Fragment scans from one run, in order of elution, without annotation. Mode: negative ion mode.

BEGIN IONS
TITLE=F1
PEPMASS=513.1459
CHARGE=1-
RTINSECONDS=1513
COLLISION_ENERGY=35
495.278 4
471.253 9
453.269 100
435.230 15
381.210 17
320.981 13
END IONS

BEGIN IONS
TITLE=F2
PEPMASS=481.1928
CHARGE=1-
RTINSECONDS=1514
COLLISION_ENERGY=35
463.020 74
443.321 14
435.157 71
421.363 30
393.148 16
383.125 47
381.464 15
363.194 59
361.021 15
350.121 36
349.167 50
348.050 21
338.991 100
316.748 33
309.044 15
300.173 16
287.201 24
256.318 14
END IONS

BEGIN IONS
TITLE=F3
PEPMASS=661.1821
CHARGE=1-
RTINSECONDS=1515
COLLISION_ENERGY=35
643.286 17
629.299 100
619.394 8
601.140 7
585.214 51
567.233 12
535.151 4
513.130 24
495.254 9
471.212 92
453.265 7
411.222 5
END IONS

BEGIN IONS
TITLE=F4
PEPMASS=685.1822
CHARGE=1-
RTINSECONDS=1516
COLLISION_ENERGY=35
667.142 100
625.258 43
581.269 21
539.101 7
521.084 23
363.065 8
345.098 8
303.178 7
END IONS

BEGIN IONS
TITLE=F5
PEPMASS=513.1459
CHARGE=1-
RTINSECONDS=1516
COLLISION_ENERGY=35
471.170 6
453.124 100
435.179 17
381.092 16
321.243 11
END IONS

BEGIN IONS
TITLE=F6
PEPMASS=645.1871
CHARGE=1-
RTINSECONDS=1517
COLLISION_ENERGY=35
603.212 8
585.182 100
567.254 34
513.297 35
453.238 11
END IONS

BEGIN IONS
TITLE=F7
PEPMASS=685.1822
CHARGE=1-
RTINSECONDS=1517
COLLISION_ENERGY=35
668.293 76
667.253 100
626.278 46
625.239 28
582.258 17
581.347 12
539.014 15
522.046 14
521.025 23
363.088 10
345.390 7
320.985 10
303.089 7
217.014 7
END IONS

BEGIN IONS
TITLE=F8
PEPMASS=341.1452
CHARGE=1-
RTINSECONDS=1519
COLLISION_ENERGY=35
323.152 5
295.219 100
179.037 12
END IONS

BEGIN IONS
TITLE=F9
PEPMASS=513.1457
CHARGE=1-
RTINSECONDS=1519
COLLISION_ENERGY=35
494.663 10
471.174 16
453.128 100
435.120 29
394.973 9
381.191 20
321.083 18
END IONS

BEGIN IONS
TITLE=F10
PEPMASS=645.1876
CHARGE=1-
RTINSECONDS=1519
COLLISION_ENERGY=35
603.279 9
585.272 100
567.217 22
513.126 39
471.094 4
453.168 16
435.168 5
END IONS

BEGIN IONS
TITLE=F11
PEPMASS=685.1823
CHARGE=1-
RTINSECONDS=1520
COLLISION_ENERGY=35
668.198 100
667.126 92
626.176 49
625.178 50
582.207 12
581.134 23
538.942 5
522.170 18
521.089 26
480.290 6
362.985 11
345.165 12
321.159 10
302.994 7
217.189 7
END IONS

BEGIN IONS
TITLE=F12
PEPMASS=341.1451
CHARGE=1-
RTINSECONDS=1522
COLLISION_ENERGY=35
323.196 5
295.187 100
179.031 29
161.049 6
143.037 6
112.970 4
END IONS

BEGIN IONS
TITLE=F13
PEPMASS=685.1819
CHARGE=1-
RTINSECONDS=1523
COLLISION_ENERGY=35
668.147 79
667.163 100
626.243 39
625.191 42
582.228 6
581.157 16
540.174 7
539.011 9
522.290 12
521.199 24
363.013 9
345.185 12
320.998 8
302.992 9
END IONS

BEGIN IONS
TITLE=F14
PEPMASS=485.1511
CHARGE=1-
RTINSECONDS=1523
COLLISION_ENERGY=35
467.246 8
441.105 6
439.169 6
393.467 6
383.032 5
369.205 100
341.145 13
END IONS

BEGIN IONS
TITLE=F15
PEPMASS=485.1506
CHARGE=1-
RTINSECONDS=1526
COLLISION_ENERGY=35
467.222 35
449.321 11
441.306 14
439.151 5
413.097 8
394.905 9
369.313 100
354.193 5
341.224 19
END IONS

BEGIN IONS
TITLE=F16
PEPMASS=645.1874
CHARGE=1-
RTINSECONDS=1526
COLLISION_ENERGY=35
603.280 6
585.254 100
567.223 36
524.993 5
513.103 53
471.304 4
453.264 14
END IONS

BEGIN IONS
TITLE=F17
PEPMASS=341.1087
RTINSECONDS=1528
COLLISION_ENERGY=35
323.123 14
295.166 100
281.221 5
178.943 75
160.948 11
143.045 13
119.073 8
113.046 11
END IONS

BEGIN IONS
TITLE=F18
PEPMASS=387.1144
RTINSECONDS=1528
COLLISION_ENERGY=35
342.942 5
341.190 100
267.193 5
225.091 10
197.041 4
153.064 6
END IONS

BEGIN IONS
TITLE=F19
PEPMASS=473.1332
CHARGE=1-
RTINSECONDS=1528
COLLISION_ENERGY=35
455.240 100
437.240 6
427.220 6
279.183 22
261.014 4
END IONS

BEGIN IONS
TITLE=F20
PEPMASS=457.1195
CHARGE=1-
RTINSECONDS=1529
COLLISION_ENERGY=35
439.170 6
411.242 23
359.127 10
341.103 100
281.209 4
END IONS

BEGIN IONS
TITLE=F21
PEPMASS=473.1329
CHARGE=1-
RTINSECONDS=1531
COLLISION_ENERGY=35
455.156 100
437.271 8
427.123 5
279.145 25
157.070 5
END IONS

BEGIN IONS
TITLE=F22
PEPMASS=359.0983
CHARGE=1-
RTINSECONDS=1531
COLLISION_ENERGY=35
341.251 5
315.257 16
312.245 4
197.021 100
178.948 20
153.040 6
135.113 13
118.959 17
113.019 19
END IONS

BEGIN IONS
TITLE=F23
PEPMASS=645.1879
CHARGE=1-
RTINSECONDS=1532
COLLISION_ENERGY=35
614.274 6
604.279 11
586.156 100
585.181 58
568.285 27
567.099 14
514.287 28
513.207 35
454.323 9
453.251 10
435.183 5
END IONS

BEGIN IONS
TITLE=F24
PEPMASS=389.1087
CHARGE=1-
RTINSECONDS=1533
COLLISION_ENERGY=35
371.073 50
345.212 66
343.147 26
342.083 33
300.979 18
273.063 13
267.139 25
258.289 10
250.994 13
227.130 100
226.120 15
224.992 11
208.882 40
179.066 32
143.080 22
131.090 26
119.005 87
112.910 55
END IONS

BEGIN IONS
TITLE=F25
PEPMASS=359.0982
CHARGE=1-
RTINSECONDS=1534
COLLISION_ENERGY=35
341.255 4
315.327 11
197.100 100
179.096 38
138.026 6
135.090 10
130.981 6
118.950 18
113.030 22
END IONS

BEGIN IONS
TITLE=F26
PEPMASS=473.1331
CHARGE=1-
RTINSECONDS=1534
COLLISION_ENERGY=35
455.163 100
437.228 8
427.071 4
413.177 4
375.272 5
279.165 22
END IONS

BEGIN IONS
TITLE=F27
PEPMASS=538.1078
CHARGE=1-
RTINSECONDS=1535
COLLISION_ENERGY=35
520.271 88
519.604 18
504.286 37
502.166 35
486.138 10
484.323 10
470.252 100
463.166 10
452.183 43
437.135 13
409.154 26
408.452 8
383.341 20
375.189 19
373.148 17
341.259 40
323.065 14
254.156 16
END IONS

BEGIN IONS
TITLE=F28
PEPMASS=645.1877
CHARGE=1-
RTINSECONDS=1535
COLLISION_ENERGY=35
604.306 7
603.117 4
586.242 100
585.207 65
568.279 25
567.275 21
514.237 32
513.196 47
454.247 12
453.167 13
435.187 4
381.043 4
END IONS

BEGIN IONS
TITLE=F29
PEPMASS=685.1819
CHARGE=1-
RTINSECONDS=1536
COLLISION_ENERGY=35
667.241 100
625.193 14
581.210 18
539.062 8
521.143 22
345.033 7
321.122 5
303.027 6
END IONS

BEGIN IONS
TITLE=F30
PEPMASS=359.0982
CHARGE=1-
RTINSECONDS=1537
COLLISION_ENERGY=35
315.124 18
313.267 6
197.089 100
179.090 32
143.000 4
134.870 4
131.032 4
119.013 26
113.041 24
END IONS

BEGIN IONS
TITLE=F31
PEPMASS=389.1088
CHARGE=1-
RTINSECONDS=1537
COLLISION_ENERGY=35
371.197 27
370.277 7
344.965 30
343.404 10
342.116 7
328.335 9
301.201 6
258.310 8
227.119 100
226.131 29
211.990 7
208.993 34
206.234 7
197.897 6
167.822 7
142.993 29
118.999 51
113.136 29
END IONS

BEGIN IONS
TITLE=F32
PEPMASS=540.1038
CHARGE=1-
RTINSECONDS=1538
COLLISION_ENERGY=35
522.167 92
521.200 28
504.285 65
486.223 27
471.264 16
470.167 100
465.144 11
453.197 11
452.175 54
411.195 40
395.247 8
383.186 18
375.240 37
359.257 9
341.164 35
324.159 8
323.126 13
254.138 19
END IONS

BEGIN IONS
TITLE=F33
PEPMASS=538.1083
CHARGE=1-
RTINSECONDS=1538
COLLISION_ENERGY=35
520.087 82
504.215 28
502.144 36
486.212 12
484.131 9
470.194 100
452.195 43
437.174 12
409.234 19
408.395 7
395.234 9
383.229 12
375.192 18
373.193 19
341.268 29
323.208 9
254.123 16
197.102 8
END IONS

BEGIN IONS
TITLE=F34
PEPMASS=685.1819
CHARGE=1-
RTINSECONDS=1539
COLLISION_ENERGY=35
667.161 100
625.120 13
581.322 17
539.071 9
521.215 21
345.101 6
321.109 7
303.139 5
END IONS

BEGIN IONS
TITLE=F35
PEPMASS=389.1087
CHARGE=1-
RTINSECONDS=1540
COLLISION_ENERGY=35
371.339 21
370.731 17
345.288 34
343.088 16
313.181 19
275.057 13
227.013 100
225.939 15
225.039 11
208.987 33
197.078 16
168.117 13
152.813 15
148.855 16
143.050 23
130.931 17
118.975 62
112.915 34
END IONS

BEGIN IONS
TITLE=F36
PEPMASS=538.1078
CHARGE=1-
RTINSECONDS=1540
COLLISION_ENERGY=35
520.108 100
504.129 35
502.252 41
486.126 19
484.118 18
470.225 99
463.185 8
452.242 38
437.223 9
426.286 10
409.151 25
395.139 7
383.134 16
375.184 13
373.160 21
341.219 27
323.166 13
254.201 18
END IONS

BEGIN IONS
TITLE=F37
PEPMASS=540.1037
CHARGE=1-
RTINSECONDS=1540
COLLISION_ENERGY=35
522.167 86
521.214 26
504.134 65
486.140 33
472.248 8
471.272 14
470.118 100
452.179 38
439.096 7
426.272 9
411.172 29
395.051 8
383.351 16
375.126 38
341.201 28
323.039 15
254.102 19
197.050 9
END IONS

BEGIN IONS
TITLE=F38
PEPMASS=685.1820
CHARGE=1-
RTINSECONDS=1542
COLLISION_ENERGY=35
667.142 100
625.257 13
581.202 17
539.201 6
521.150 22
345.123 6
321.103 5
303.040 6
END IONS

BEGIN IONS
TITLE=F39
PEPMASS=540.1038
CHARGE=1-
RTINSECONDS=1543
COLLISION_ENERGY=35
522.129 86
521.267 24
504.133 54
503.403 13
486.097 26
471.210 23
470.230 100
465.030 9
453.114 12
452.226 42
411.211 31
383.408 11
382.723 8
375.119 44
341.134 36
324.135 9
323.055 17
254.125 16
END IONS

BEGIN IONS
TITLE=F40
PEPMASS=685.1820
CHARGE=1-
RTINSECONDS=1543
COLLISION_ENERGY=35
668.229 66
667.126 100
626.258 6
625.177 7
582.241 10
581.111 15
540.116 5
539.091 8
522.195 12
521.137 18
363.027 5
345.035 9
321.153 8
303.049 5
END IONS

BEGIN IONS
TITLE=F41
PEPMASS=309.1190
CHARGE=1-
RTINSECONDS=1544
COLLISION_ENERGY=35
291.291 8
263.214 6
249.132 6
189.095 4
161.043 5
147.133 100
143.121 5
129.065 35
118.936 9
112.931 11
101.013 15
END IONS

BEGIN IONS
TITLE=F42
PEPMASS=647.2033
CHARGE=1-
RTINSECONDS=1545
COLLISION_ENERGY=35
629.339 4
615.223 49
605.297 100
587.332 88
586.185 24
573.250 10
568.151 6
555.176 8
529.381 6
514.227 13
415.239 27
397.168 20
379.302 8
283.147 10
265.147 14
END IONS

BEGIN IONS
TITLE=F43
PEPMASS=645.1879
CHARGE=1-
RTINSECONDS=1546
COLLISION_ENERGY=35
603.312 7
585.198 100
567.240 29
513.155 39
453.148 12
END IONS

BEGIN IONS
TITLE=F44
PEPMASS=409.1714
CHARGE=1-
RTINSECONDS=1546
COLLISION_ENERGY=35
363.121 100
END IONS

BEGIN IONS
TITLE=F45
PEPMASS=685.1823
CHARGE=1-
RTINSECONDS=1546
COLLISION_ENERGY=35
668.179 100
667.126 95
626.172 7
625.207 12
582.265 13
581.140 16
540.169 5
539.239 8
522.180 11
521.169 21
363.072 4
345.060 6
321.056 6
303.147 9
END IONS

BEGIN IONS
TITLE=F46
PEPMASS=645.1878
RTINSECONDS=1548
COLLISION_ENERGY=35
613.241 4
603.317 8
585.248 100
567.255 29
513.129 38
453.231 13
END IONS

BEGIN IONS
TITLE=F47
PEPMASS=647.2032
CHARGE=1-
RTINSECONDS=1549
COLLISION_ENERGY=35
630.198 7
629.176 7
616.233 39
615.216 61
606.271 93
605.209 100
588.292 67
587.211 86
574.328 13
556.283 9
555.226 9
416.187 17
415.161 37
398.258 9
397.233 27
379.285 8
283.205 11
265.052 29
END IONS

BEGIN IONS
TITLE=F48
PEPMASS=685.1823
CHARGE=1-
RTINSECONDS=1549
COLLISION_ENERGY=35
668.163 100
667.137 93
626.175 9
625.238 9
582.279 15
581.120 21
540.160 5
539.067 16
522.251 15
521.196 24
345.073 8
321.141 7
303.039 8
END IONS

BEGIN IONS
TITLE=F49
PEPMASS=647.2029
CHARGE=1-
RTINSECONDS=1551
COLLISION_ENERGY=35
629.190 7
615.210 53
605.220 100
587.273 86
586.173 9
573.287 9
555.294 10
511.236 4
415.181 30
397.204 17
379.152 10
283.069 8
265.084 18
END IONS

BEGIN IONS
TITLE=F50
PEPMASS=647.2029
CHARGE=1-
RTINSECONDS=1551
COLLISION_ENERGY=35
629.267 5
616.237 26
615.230 57
606.264 51
605.301 100
588.188 39
587.238 80
574.191 5
573.236 8
555.182 8
529.228 7
416.185 12
415.140 31
398.245 6
397.157 24
379.146 10
283.089 12
265.053 22
END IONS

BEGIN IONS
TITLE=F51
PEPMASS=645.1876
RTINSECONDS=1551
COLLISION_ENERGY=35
603.289 9
585.147 100
567.130 24
513.218 32
453.194 12
END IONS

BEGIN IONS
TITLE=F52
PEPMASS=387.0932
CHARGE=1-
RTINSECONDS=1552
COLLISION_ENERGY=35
341.251 13
327.041 8
267.086 39
224.973 100
197.050 37
181.956 6
153.042 80
138.053 12
123.018 8
END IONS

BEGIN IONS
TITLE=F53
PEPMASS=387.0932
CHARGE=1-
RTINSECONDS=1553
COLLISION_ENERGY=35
341.239 10
327.029 5
266.956 37
225.101 100
197.085 38
152.970 75
138.056 11
122.973 9
END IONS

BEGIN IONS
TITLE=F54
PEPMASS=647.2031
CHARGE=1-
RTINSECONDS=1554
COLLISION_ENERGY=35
616.359 29
615.298 55
606.234 54
605.236 100
588.264 46
587.212 87
573.246 11
556.297 5
555.254 8
530.177 5
529.235 9
416.286 14
415.162 38
398.167 6
397.140 20
379.268 6
283.158 13
265.087 24
END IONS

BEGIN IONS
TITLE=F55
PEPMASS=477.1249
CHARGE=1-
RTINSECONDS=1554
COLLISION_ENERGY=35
459.211 74
445.165 8
427.305 9
417.163 23
337.117 100
319.014 31
301.111 17
287.097 21
283.040 7
277.150 46
275.117 7
259.098 9
217.131 30
200.981 7
175.026 11
161.106 7
156.954 21
139.025 7
END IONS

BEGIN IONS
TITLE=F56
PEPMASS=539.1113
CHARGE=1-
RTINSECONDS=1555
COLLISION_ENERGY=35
521.106 21
520.098 97
504.156 32
503.173 9
502.109 31
486.152 10
484.157 11
471.202 23
470.199 100
453.217 13
452.141 35
409.154 32
383.072 16
375.163 17
373.116 19
341.147 29
323.118 11
254.091 18
END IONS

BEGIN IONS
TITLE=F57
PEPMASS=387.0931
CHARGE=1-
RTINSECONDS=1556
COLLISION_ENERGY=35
341.236 7
327.048 4
266.982 36
225.102 100
197.022 34
152.986 80
138.065 10
123.000 8
END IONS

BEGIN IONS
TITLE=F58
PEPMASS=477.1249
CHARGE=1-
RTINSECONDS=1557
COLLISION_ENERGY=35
459.200 57
441.150 14
431.209 20
427.163 10
417.196 20
415.268 8
355.402 7
337.179 100
319.149 27
301.167 17
287.101 16
277.044 46
217.009 22
177.018 7
174.983 13
161.040 14
157.095 14
148.932 7
END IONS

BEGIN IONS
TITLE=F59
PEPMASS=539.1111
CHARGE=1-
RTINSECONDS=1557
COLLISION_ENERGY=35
521.112 21
520.118 100
504.186 30
502.139 28
486.207 13
484.241 12
471.221 22
470.188 100
453.188 10
452.103 43
409.162 28
383.288 15
375.172 18
373.091 19
341.150 27
331.252 11
323.100 10
254.073 14
END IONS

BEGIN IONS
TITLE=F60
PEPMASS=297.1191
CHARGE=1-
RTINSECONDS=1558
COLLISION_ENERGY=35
251.090 100
END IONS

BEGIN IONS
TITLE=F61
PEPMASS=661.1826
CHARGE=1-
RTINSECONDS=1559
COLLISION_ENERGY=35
643.206 29
629.185 100
619.205 11
601.160 13
585.248 40
567.272 11
513.167 19
471.214 60
453.281 9
411.214 5
END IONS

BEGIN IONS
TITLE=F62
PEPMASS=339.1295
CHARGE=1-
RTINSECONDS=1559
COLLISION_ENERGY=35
293.180 4
207.032 100
161.010 7
END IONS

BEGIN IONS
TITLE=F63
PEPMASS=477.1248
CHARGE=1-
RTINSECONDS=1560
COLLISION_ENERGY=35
459.200 80
441.196 11
431.021 10
427.082 8
417.178 30
415.314 18
356.101 6
337.056 100
319.051 33
301.130 19
277.119 45
259.105 8
217.066 13
201.116 15
161.017 9
157.047 19
142.990 8
138.966 8
END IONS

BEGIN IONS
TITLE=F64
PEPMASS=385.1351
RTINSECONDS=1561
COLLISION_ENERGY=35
339.212 100
223.091 6
END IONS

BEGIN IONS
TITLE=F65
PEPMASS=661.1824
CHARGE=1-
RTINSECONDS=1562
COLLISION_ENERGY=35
643.140 28
629.176 100
619.289 14
601.197 13
585.228 40
567.259 13
513.230 19
495.243 5
471.235 71
453.152 7
411.211 6
END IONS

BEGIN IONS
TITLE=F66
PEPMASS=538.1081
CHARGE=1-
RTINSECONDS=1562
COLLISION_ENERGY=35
520.222 88
519.422 13
504.141 30
502.120 34
486.233 12
484.074 13
470.177 100
463.107 10
452.164 40
437.251 8
426.215 8
409.098 29
383.209 14
375.199 18
373.158 19
341.205 33
323.113 12
254.201 16
END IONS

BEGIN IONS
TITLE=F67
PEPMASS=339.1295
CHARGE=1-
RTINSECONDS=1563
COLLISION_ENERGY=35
207.181 100
160.977 8
END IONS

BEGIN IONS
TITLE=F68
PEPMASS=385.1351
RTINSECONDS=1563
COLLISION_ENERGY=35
339.169 100
223.149 4
END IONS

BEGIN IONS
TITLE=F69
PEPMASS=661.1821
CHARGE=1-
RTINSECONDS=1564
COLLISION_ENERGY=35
643.251 28
629.188 100
619.229 13
601.219 14
585.283 42
567.284 14
513.269 19
495.300 7
471.153 74
453.138 8
411.110 5
END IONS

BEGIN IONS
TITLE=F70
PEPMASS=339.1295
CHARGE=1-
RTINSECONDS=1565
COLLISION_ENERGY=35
207.038 100
161.059 8
END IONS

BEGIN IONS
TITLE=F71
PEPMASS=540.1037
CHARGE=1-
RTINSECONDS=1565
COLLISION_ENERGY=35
522.116 95
521.077 26
504.172 56
503.395 13
486.183 25
471.270 20
470.223 100
453.191 8
452.148 39
439.157 10
411.221 25
383.266 14
375.205 36
341.134 32
331.201 10
324.085 9
323.104 15
254.095 18
END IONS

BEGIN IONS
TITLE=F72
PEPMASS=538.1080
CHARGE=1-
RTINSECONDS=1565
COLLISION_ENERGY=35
520.137 90
519.465 14
504.266 28
502.148 40
486.256 12
484.228 15
470.158 100
452.120 41
437.202 11
426.187 9
409.178 28
395.045 10
383.264 14
375.203 20
373.123 19
341.181 29
323.181 17
254.181 18
END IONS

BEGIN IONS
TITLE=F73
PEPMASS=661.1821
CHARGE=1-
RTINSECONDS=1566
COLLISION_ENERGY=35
644.264 10
643.143 25
630.221 36
629.238 100
619.241 12
601.228 11
586.264 15
585.231 35
568.221 4
567.212 12
514.228 5
513.182 19
495.182 6
472.280 18
471.253 71
453.220 8
411.205 5
END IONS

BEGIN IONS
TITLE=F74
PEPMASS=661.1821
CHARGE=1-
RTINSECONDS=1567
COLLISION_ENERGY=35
644.206 8
643.184 30
630.262 28
629.186 100
619.200 10
601.221 11
586.217 12
585.264 40
568.205 4
567.212 12
513.232 19
495.181 6
472.331 16
471.205 71
453.187 8
411.206 6
END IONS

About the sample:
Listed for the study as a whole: Petroselinum crispum, blank sample
Acquired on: LTQ-FT (Thermo Fisher Scientific)
Sample: cultivar: Paramount; organism: Petroselinum crispum; tissue: shoot
Data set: LC-MS analysis of parsley
Repository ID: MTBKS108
